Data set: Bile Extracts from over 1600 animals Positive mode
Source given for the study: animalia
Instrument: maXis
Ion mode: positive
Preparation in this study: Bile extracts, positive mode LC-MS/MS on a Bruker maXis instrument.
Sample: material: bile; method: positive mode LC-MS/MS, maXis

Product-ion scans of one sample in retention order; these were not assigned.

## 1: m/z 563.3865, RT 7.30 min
trace: 127.040 155.071 171.066 437.251 463.303 523.312 561.398 | minor: 522.314 | major: 521.306 | dominant: 563.383

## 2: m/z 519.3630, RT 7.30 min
trace: 111.045 127.040 171.069 188.069 199.100 393.233 419.276 | minor: 478.283 | major: 477.281 | dominant: 519.364

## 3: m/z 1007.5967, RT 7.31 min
trace: 149.062 150.065 184.078 947.615 1003.582 1005.586 1005.650 | minor: 1003.661 1004.655 | dominant: 1007.598

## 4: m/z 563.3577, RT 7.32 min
trace: 463.301 523.312 | major: 522.311 | dominant: 521.307 563.361

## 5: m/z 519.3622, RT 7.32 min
trace: 127.040 155.071 171.066 188.067 393.225 419.276 479.282 | minor: 478.284 | major: 477.282 | dominant: 519.363

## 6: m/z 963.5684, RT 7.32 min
trace: 149.062 150.065 184.072 291.223 827.541 903.559 959.622 961.637 | minor: 960.633 | dominant: 963.568

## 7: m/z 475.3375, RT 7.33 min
trace: 105.039 127.040 171.068 199.097 320.147 377.199 434.260 | minor: 349.197 | major: 433.256 | dominant: 475.337

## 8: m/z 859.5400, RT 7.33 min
trace: 149.065 247.215 553.232 727.488 771.457 855.554 856.523 857.577 | minor: 184.080 | dominant: 859.542

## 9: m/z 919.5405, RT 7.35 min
trace: 149.061 184.075 915.595 916.572 916.612 917.601 | dominant: 919.539

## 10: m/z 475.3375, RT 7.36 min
trace: 171.067 199.097 293.130 348.189 433.166 435.257 | minor: 349.201 434.256 | major: 433.256 | dominant: 475.338

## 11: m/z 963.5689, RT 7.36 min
trace: 184.073 215.124 829.563 959.643 960.542 960.629 961.546 | minor: 149.067 961.604 | dominant: 963.567

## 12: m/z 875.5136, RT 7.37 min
trace: 149.063 871.571 872.577 873.558 | dominant: 875.514

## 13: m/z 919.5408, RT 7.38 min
trace: 149.064 150.067 783.526 859.552 861.539 915.596 916.603 917.429 917.603 | dominant: 919.539

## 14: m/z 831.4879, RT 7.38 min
trace: 149.063 184.077 771.481 827.550 828.546 829.529 | dominant: 831.486

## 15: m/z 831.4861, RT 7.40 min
trace: 149.063 827.544 828.555 829.534 | dominant: 831.486

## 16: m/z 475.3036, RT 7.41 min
trace: 307.112 349.196 375.250 435.264 | major: 434.257 | dominant: 433.254 475.306

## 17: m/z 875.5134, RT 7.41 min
trace: 149.063 184.076 291.235 815.515 871.575 872.577 873.558 | dominant: 875.513

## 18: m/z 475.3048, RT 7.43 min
trace: 141.022 171.065 293.135 375.249 419.273 | minor: 307.111 349.194 435.258 | major: 434.257 | dominant: 433.254

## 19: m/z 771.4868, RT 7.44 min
trace: 133.090 149.060 150.060 184.073 375.255 639.393 769.468 | dominant: 771.486

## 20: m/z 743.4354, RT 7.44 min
trace: 149.062 184.074 739.494 740.501 | minor: 741.477 | dominant: 743.433

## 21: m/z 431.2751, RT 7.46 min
trace: 263.089 391.236 | major: 390.230 | dominant: 389.228

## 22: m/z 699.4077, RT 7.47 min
trace: 149.061 695.471 | minor: 696.476 697.450 | dominant: 699.407

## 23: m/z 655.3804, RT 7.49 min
trace: 292.095 303.116 533.343 651.440 | minor: 652.445 | major: 653.424 | dominant: 655.380

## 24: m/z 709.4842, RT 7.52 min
trace: 184.077 639.398 707.444 | dominant: 709.485

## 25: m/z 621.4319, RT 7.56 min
trace: 199.094 393.968 415.972 455.987 475.998 477.990 541.006 558.015 | minor: 540.005 | dominant: 621.432

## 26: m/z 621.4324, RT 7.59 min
trace: 199.098 393.966 415.975 455.989 475.994 477.988 541.005 558.017 | minor: 540.004 | dominant: 621.432

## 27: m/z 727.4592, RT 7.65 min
trace: 184.075 724.482 725.440 | dominant: 727.459

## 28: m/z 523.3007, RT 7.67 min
trace: 184.075 187.040 248.068 259.097 397.162 398.163 437.191 520.370 | major: 521.344 | dominant: 523.301

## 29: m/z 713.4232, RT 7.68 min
trace: 149.063 184.076 199.096 229.141 709.395 710.307 | minor: 709.487 711.492 | major: 710.487 | dominant: 713.423

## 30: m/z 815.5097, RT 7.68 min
trace: 186.082 | minor: 185.076 811.553 812.554 813.572 | dominant: 184.075 815.513

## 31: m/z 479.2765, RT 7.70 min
trace: 172.047 187.039 215.072 231.064 337.162 354.131 476.333 | minor: 353.130 | major: 477.319 | dominant: 479.275

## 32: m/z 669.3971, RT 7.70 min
trace: 163.077 187.036 229.147 347.153 410.155 667.287 | minor: 665.459 667.469 | major: 666.463 | dominant: 669.396

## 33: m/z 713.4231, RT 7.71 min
trace: 149.059 184.076 229.146 613.278 710.327 711.312 | minor: 709.484 711.487 | major: 710.490 | dominant: 713.423

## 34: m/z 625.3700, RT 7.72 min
trace: 455.983 477.985 541.002 558.015 | minor: 540.007 623.033 623.443 | major: 622.029 622.436 | dominant: 625.369

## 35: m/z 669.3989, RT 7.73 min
trace: 149.063 292.093 569.259 665.460 666.288 667.247 667.279 | minor: 667.463 | major: 666.463 | dominant: 669.396

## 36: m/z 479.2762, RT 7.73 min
trace: 127.036 184.077 187.039 188.068 337.153 353.128 377.194 435.257 | dominant: 477.313 479.274

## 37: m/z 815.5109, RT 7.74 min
trace: 813.345 | minor: 185.078 813.564 | major: 811.555 812.557 | dominant: 184.075 815.513

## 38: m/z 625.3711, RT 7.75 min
trace: 393.971 475.991 | minor: 477.987 540.004 558.017 623.431 | major: 622.436 623.030 | dominant: 622.030 625.371

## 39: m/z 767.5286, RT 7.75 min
trace: 133.088 185.079 247.198 291.229 764.447 764.966 765.314 765.507 | minor: 184.074 | dominant: 767.528

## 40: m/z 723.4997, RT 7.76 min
trace: 133.089 149.066 184.075 247.202 273.222 291.237 720.434 721.274 721.459 | dominant: 723.500

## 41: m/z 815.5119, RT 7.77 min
trace: 812.362 813.355 | minor: 185.079 813.564 | major: 811.556 812.558 | dominant: 184.075 815.512

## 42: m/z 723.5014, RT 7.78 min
trace: 121.066 133.090 177.117 184.076 215.094 247.204 291.232 721.317 721.446 | dominant: 723.500

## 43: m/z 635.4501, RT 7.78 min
trace: 133.091 165.097 171.067 199.095 247.206 287.143 291.229 633.393 633.427 | dominant: 635.449

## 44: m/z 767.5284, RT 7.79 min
trace: 133.092 149.060 177.108 184.073 247.202 291.231 764.494 765.495 765.545 | dominant: 767.528

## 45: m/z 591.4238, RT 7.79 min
trace: 127.042 133.089 155.071 171.065 215.094 232.100 243.121 247.205 291.230 | dominant: 591.423

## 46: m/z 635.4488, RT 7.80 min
trace: 121.071 133.089 171.066 199.094 247.204 287.149 291.232 553.301 633.417 | dominant: 635.449

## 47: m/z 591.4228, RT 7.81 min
trace: 127.039 133.090 155.069 171.065 199.095 232.098 243.121 247.204 291.228 | dominant: 591.422

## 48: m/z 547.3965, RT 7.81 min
trace: 111.046 127.040 149.064 171.067 188.065 215.089 291.229 337.160 421.253 | dominant: 547.396

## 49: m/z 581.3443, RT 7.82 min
trace: 127.042 184.079 231.063 243.128 441.189 481.213 578.291 | minor: 579.411 | major: 578.411 | dominant: 581.345

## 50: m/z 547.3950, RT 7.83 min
trace: 111.047 127.039 171.065 188.070 199.096 243.123 247.204 337.166 421.259 | dominant: 547.394

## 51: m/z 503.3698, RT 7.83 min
trace: 127.038 171.062 232.093 293.140 319.150 320.166 381.196 419.273 | minor: 377.225 | dominant: 503.368

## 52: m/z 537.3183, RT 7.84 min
trace: 121.074 127.035 397.160 437.215 535.299 | minor: 256.268 311.297 534.381 535.368 | dominant: 537.321

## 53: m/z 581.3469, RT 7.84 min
trace: 111.043 155.069 187.041 215.072 231.054 579.298 | minor: 579.343 579.407 | major: 578.411 | dominant: 581.343

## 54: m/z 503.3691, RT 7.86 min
trace: 127.044 133.092 155.070 171.068 199.095 243.125 293.144 333.170 377.223 | dominant: 503.369

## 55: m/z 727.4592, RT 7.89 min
trace: 184.074 723.308 725.171 | minor: 723.503 724.503 725.502 | major: 724.310 725.300 | dominant: 727.459

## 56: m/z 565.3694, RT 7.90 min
trace: 171.060 172.958 188.067 199.090 247.207 521.322 562.384 | minor: 563.358 563.387 | dominant: 565.371

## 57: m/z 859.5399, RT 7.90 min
trace: 855.336 857.291 | minor: 184.071 855.394 855.576 856.364 856.606 857.398 857.577 | dominant: 859.542

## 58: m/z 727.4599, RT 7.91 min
trace: 184.075 723.299 723.497 724.430 725.452 725.510 | minor: 724.304 724.509 | major: 725.301 | dominant: 727.458

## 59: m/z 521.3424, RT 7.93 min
trace: 104.112 148.007 184.076 215.091 421.219 519.420 | minor: 381.180 519.310 519.365 | dominant: 521.343

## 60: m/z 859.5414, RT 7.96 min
minor: 146.983 184.073 855.589 856.558 856.597 857.372 857.397 857.515 857.584 | dominant: 859.536

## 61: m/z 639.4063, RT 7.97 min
trace: 635.440 637.160 637.400 637.452 | minor: 636.257 636.457 | major: 637.249 | dominant: 639.407

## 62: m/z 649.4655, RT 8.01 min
trace: 111.045 147.080 155.064 185.079 199.087 305.244 523.323 647.389 647.442 | dominant: 649.465

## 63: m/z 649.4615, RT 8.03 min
trace: 149.052 165.100 184.073 199.090 261.226 271.163 609.370 646.396 647.460 | dominant: 649.465

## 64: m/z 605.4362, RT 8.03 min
trace: 127.041 171.063 232.090 243.123 247.204 479.294 493.316 508.330 603.401 | dominant: 605.440

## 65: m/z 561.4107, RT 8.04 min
trace: 111.042 127.042 155.065 171.066 188.069 337.155 435.269 558.413 559.390 | dominant: 561.411

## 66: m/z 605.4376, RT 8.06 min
trace: 127.036 155.069 232.099 261.217 287.145 305.252 463.264 602.404 603.400 | dominant: 605.438

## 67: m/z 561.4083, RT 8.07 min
trace: 111.047 127.039 171.066 188.067 199.093 215.084 261.225 287.139 559.397 | dominant: 561.411

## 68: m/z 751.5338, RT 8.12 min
trace: 138.061 184.075 291.227 683.430 684.435 749.508 | dominant: 751.534

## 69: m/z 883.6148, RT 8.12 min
trace: 133.092 184.076 305.972 815.519 879.581 880.429 880.524 881.461 881.595 | dominant: 883.613

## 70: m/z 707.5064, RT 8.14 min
trace: 184.075 247.209 639.410 705.489 | dominant: 707.506

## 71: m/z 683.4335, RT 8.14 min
trace: 133.089 184.078 287.144 680.304 681.260 681.907 | minor: 680.440 680.943 681.432 | dominant: 683.432

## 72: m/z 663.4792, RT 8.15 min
trace: 127.040 247.202 661.399 661.471 | dominant: 663.478

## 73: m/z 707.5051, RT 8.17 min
trace: 184.075 705.489 | dominant: 707.505

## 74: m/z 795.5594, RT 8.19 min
trace: 184.078 | dominant: 795.558

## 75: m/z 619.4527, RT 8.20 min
trace: 127.038 171.064 393.973 455.985 475.992 477.988 540.008 558.016 617.431 | dominant: 619.452

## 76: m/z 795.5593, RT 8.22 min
trace: 184.073 | dominant: 795.559

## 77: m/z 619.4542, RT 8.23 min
trace: 127.039 155.070 171.066 393.969 455.981 475.993 477.989 540.008 558.014 | dominant: 619.453

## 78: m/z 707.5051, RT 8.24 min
dominant: 707.505

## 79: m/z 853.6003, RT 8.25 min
trace: 851.582 | dominant: 853.601

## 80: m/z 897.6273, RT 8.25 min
trace: 895.614 | dominant: 897.628

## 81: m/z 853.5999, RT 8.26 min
trace: 851.587 | dominant: 853.600

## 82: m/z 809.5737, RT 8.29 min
trace: 146.983 184.075 807.561 | dominant: 809.575

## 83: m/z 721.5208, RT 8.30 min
trace: 719.507 | dominant: 721.521

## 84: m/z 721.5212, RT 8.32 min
trace: 719.506 | dominant: 721.522

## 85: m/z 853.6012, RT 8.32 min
dominant: 853.602

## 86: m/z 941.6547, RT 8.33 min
trace: 809.578 | dominant: 941.656

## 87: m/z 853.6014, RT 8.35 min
dominant: 853.602

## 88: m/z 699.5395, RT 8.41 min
major: 121.068 147.083 149.098 163.115 165.094 177.116 209.118 417.369 | dominant: 133.088 291.231

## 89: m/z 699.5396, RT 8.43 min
major: 121.068 135.084 149.100 165.092 177.114 209.119 247.206 417.373 | dominant: 133.088 291.230

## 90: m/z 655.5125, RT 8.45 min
major: 121.067 135.083 147.081 149.097 165.093 177.117 209.118 247.206 | dominant: 133.089 291.230

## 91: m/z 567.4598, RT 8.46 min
major: 133.088 135.083 147.082 149.097 209.118 291.231 565.367 | dominant: 121.068 165.092 315.180

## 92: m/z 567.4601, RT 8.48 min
major: 133.089 135.082 147.083 149.101 209.118 247.205 291.233 | dominant: 121.068 165.094 315.180

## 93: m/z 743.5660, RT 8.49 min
major: 121.068 149.100 163.112 165.094 177.116 247.207 417.374 741.464 | dominant: 133.088 291.229

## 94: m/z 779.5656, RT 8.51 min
trace: 184.075 721.521 722.536 777.546 | dominant: 779.564

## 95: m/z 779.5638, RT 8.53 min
trace: 184.074 | dominant: 779.564

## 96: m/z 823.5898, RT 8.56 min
trace: 765.553 | dominant: 823.591

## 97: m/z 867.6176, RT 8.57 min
trace: 809.579 810.595 863.581 865.587 | dominant: 867.617

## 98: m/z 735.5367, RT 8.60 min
dominant: 735.537

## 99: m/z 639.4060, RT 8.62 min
trace: 121.066 165.090 177.112 209.116 359.202 635.480 637.413 637.474 | minor: 636.476 | dominant: 639.406

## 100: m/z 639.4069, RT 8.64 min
trace: 133.091 165.090 247.210 291.225 359.205 499.351 | minor: 635.480 636.479 637.451 | dominant: 639.408
